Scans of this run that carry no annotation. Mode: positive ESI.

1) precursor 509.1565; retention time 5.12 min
++++, >60%: 281.079, 251.068 | +++, 25-60%: 299.089 | ++, 5-25%: 282.080, 259.100, 269.080, 151.075, 165.092, 241.216, 506.305, 252.069, 229.083, 373.174, 115.056, 127.038, 300.098, 85.067, 509.153 | +, <5%: 161.056, 367.179, 382.175, 423.172, 443.205, 251.182, 191.068, 245.111, 308.094, 507.052

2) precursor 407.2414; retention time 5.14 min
++++, >60%: 407.241 | ++, 5-25%: 241.073 | +, <5%: 252.072, 405.164, 251.073, 405.118, 155.083, 311.069, 211.075, 405.241, 226.044, 147.081, 237.032, 375.061, 288.112, 332.159, 141.032, 166.049, 235.157, 137.050, 152.097, 275.112, 259.096, 276.124, 163.043, 276.199, 277.190, 321.157

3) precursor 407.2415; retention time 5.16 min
++++, >60%: 407.241 | ++, 5-25%: 251.069, 241.072, 405.147 | +, <5%: 229.089, 379.216, 405.120, 121.102, 269.073, 227.063, 285.152, 212.099, 284.154, 335.683, 404.194, 391.755, 261.068, 177.101, 211.027, 226.085, 259.092, 274.126, 281.263, 360.184, 393.159, 240.137, 405.244, 349.142

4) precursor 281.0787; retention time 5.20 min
++++, >60%: 233.038, 281.081 | +++, 25-60%: 252.063, 203.025, 260.069, 95.083, 153.009 | ++, 5-25%: 206.022, 210.032, 226.032, 243.051, 210.135, 151.108, 173.115, 209.004, 211.026, 258.054, 192.026, 194.020, 153.028, 159.077, 185.058, 240.106, 241.052, 210.968, 233.233, 158.012, 226.067

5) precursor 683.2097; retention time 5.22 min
++++, >60%: 425.121 | +++, 25-60%: 395.073 | ++, 5-25%: 426.127, 410.096, 396.081 | +, <5%: 427.127

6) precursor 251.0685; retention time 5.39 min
++++, >60%: 251.069 | +, <5%: 195.062, 113.057, 135.121, 219.082, 219.037, 227.073, 114.062, 157.100, 241.055, 163.054, 117.038, 135.093, 133.036, 199.059, 248.059, 76.022, 97.027, 228.899, 87.041, 113.036, 116.118, 218.174, 147.035, 195.094, 227.183, 228.259, 238.133

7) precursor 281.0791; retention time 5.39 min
++++, >60%: 281.081 | ++, 5-25%: 258.081, 249.080, 270.091, 262.170, 242.075, 258.116, 270.114, 235.127, 204.098, 259.058, 223.149, 277.070, 198.125, 263.225, 133.103, 221.135, 225.128, 258.225 | +, <5%: 189.030, 164.038, 181.087, 256.977, 245.026, 89.050, 211.025, 211.079, 227.070

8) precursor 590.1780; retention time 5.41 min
++++, >60%: 371.105, 476.138 | +++, 25-60%: 266.070, 257.065 | ++, 5-25%: 380.110, 248.060, 229.086, 477.142, 362.099, 365.107, 372.106, 275.075, 285.042, 267.033, 303.053, 211.076 | +, <5%: 175.038, 267.071, 230.090, 187.040, 513.120

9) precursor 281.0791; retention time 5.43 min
++++, >60%: 281.081 | ++, 5-25%: 258.084, 213.056 | +, <5%: 242.062, 259.085, 247.086, 279.158, 279.219, 123.042, 260.113, 270.096, 93.069, 168.074, 209.080, 214.014, 221.077, 189.092, 248.047, 115.077, 211.082, 215.090, 268.084, 268.730, 139.039, 189.042, 169.061, 264.272, 209.028

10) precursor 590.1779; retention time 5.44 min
++++, >60%: 367.117, 371.105, 476.130 | +++, 25-60%: 365.103, 257.067, 425.118, 349.135, 248.057, 263.186, 242.087, 179.141, 185.103, 451.163, 265.082, 415.292, 464.270 | ++, 5-25%: 229.080, 493.241, 151.087, 197.138, 211.175, 553.317, 169.120, 587.158, 307.263, 281.079, 426.201, 470.320

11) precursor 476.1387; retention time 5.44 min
++++, >60%: 251.069 | +++, 25-60%: 229.086 | ++, 5-25%: 269.079, 252.071, 230.089, 371.103 | +, <5%: 245.123

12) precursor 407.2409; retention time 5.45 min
++++, >60%: 407.241 | ++, 5-25%: 405.120, 405.229 | +, <5%: 368.116, 357.061, 375.088, 287.064, 367.114, 299.041, 374.104, 225.078, 243.112, 250.143, 318.150, 256.094, 177.043, 390.100, 384.697, 172.110, 183.089, 223.022, 357.094, 211.071, 276.206, 214.059, 377.419, 189.049, 309.093

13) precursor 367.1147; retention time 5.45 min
++++, >60%: 367.118 | ++, 5-25%: 365.137, 365.073, 365.232, 349.238, 352.093, 179.106, 231.066, 220.050, 325.172, 365.186, 242.196, 301.125, 289.205, 337.057, 162.136, 189.123, 303.062, 347.191, 233.115, 123.116, 302.064, 125.101, 190.056, 229.091, 327.126, 324.074, 247.214

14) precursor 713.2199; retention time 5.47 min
++++, >60%: 455.131 | +++, 25-60%: 425.084 | ++, 5-25%: 456.137, 440.106 | +, <5%: 457.138, 426.082, 441.111

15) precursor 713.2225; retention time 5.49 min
++++, >60%: 455.133 | +++, 25-60%: 456.137 | ++, 5-25%: 425.085, 440.109, 426.090 | +, <5%: 165.091, 384.145, 383.146, 137.060, 328.166

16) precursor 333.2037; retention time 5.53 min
++++, >60%: 333.203 | +++, 25-60%: 160.038 | ++, 5-25%: 299.073, 149.021, 287.132, 317.084, 288.131, 331.083, 193.110, 161.041, 229.083, 281.077, 194.041, 271.084, 295.104, 316.061, 316.091, 229.028, 166.900, 269.201, 104.076, 309.078, 228.064, 107.083, 259.082, 269.132, 132.042, 203.186

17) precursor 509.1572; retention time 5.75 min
++++, >60%: 281.079 | +++, 25-60%: 251.069 | ++, 5-25%: 299.089, 269.078, 282.085, 265.085 | +, <5%: 507.215, 323.172

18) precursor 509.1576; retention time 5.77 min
++++, >60%: 281.079 | +++, 25-60%: 251.069, 299.089 | ++, 5-25%: 252.073, 337.238, 224.085, 282.070, 246.146, 130.049, 506.304, 269.075, 165.090, 506.326, 507.254, 155.014, 323.140, 185.055, 322.149, 177.175, 107.086, 187.106, 241.143, 348.156, 399.199, 140.980, 260.094, 326.212, 178.047

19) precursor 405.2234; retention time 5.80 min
++++, >60%: 405.221, 403.140, 373.094 | ++, 5-25%: 372.093, 327.089, 374.098, 386.143, 344.111, 388.114, 183.031, 335.121, 334.122, 330.073, 355.078, 281.179, 312.065, 315.155, 259.076, 293.109, 274.076, 292.091, 396.178 | +, <5%: 175.073, 385.186, 145.053, 349.199, 358.074, 229.081

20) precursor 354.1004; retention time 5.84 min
++++, >60%: 354.102 | ++, 5-25%: 125.016, 239.062, 127.009, 204.096, 129.068, 115.053, 349.063, 261.219, 215.060 | +, <5%: 119.084, 117.070, 128.064, 145.061, 202.080, 243.074, 219.108, 189.113, 91.051, 130.076, 312.125, 324.099, 151.031, 344.176, 143.011, 279.057, 199.053, 203.087

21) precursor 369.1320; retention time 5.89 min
++++, >60%: 369.128 | +++, 25-60%: 343.082, 244.061 | ++, 5-25%: 272.055, 273.064, 152.076, 274.085, 367.059, 351.282, 367.242, 356.086, 321.109, 329.018, 301.024, 336.107, 231.051, 81.032, 259.101, 283.080, 367.196, 285.055 | +, <5%: 255.131, 217.014, 299.051, 123.042, 288.080, 339.094, 238.095

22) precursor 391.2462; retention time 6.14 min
++++, >60%: 389.124 | +++, 25-60%: 359.076 | ++, 5-25%: 391.245, 341.066, 374.098, 360.081, 316.055, 331.080, 356.091, 349.139 | +, <5%: 197.008, 169.012, 373.094

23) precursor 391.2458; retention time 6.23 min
++++, >60%: 389.124 | +++, 25-60%: 391.245, 359.075 | ++, 5-25%: 341.066, 374.098, 197.009, 331.081, 349.141, 356.087, 389.231, 360.074 | +, <5%: 316.057, 313.067, 357.092, 373.095

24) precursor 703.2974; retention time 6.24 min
++++, >60%: 700.361, 703.296 | +++, 25-60%: 699.354, 701.368 | ++, 5-25%: 497.179, 658.258, 442.119, 657.259, 483.167, 441.118, 537.299, 484.172, 685.289, 659.259, 557.206, 317.169, 542.183, 528.158, 469.150, 498.184, 443.121, 660.249, 482.159, 499.182 | +, <5%: 275.208, 630.240, 543.180, 485.171

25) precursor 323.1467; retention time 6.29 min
++++, >60%: 323.148 | +++, 25-60%: 281.078 | ++, 5-25%: 282.084, 297.110 | +, <5%: 285.117, 239.069, 299.087, 271.101, 290.079, 183.080, 155.086, 255.066, 135.116, 211.068, 241.050, 235.205, 110.975, 181.061, 182.032, 202.117, 321.240, 321.200, 245.229, 252.111, 110.031, 173.070, 283.269, 222.068

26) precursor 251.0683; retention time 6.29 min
++++, >60%: 251.072 | ++, 5-25%: 204.219, 151.076, 195.074, 201.037, 217.158, 248.010, 180.095, 149.014, 231.056, 214.066, 245.110, 193.080, 190.085, 141.070

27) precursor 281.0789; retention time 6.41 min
++++, >60%: 281.080 | +++, 25-60%: 279.160 | ++, 5-25%: 133.065, 95.083, 267.030, 83.011, 181.029, 134.067, 165.089, 217.187, 265.215, 207.055, 258.992, 269.100, 122.103, 225.121, 109.063, 200.951, 84.956, 185.066, 214.102 | +, <5%: 163.111, 131.070, 247.240

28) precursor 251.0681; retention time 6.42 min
++++, >60%: 251.069 | ++, 5-25%: 247.131, 81.071, 197.034, 97.068, 225.168, 245.071, 202.100, 219.030, 187.084, 236.131, 190.079, 196.037, 186.860, 248.121 | +, <5%: 212.076, 249.175, 223.972, 227.052

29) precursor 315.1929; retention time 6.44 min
++++, >60%: 313.236, 315.197 | +++, 25-60%: 135.079, 163.077, 229.087 | ++, 5-25%: 149.059, 184.135, 195.074, 296.234, 223.062, 107.087, 281.095, 168.166, 232.930, 165.138, 259.095, 304.997, 181.058, 195.105, 253.116, 313.129, 105.067, 84.960, 240.042, 156.032, 190.081, 161.056, 187.107

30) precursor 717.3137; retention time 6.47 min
++++, >60%: 717.316 | ++, 5-25%: 497.182, 672.277, 483.166, 498.184, 673.276, 671.272, 484.171, 499.189, 571.217, 699.308, 485.168, 700.313, 470.154, 469.147, 500.192, 600.248, 702.303 | +, <5%: 674.272, 701.300, 599.249, 645.247, 496.170, 515.193, 570.212, 486.173, 627.280, 482.165

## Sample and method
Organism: Citrus sinensis
MS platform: maXis 4G
Preparation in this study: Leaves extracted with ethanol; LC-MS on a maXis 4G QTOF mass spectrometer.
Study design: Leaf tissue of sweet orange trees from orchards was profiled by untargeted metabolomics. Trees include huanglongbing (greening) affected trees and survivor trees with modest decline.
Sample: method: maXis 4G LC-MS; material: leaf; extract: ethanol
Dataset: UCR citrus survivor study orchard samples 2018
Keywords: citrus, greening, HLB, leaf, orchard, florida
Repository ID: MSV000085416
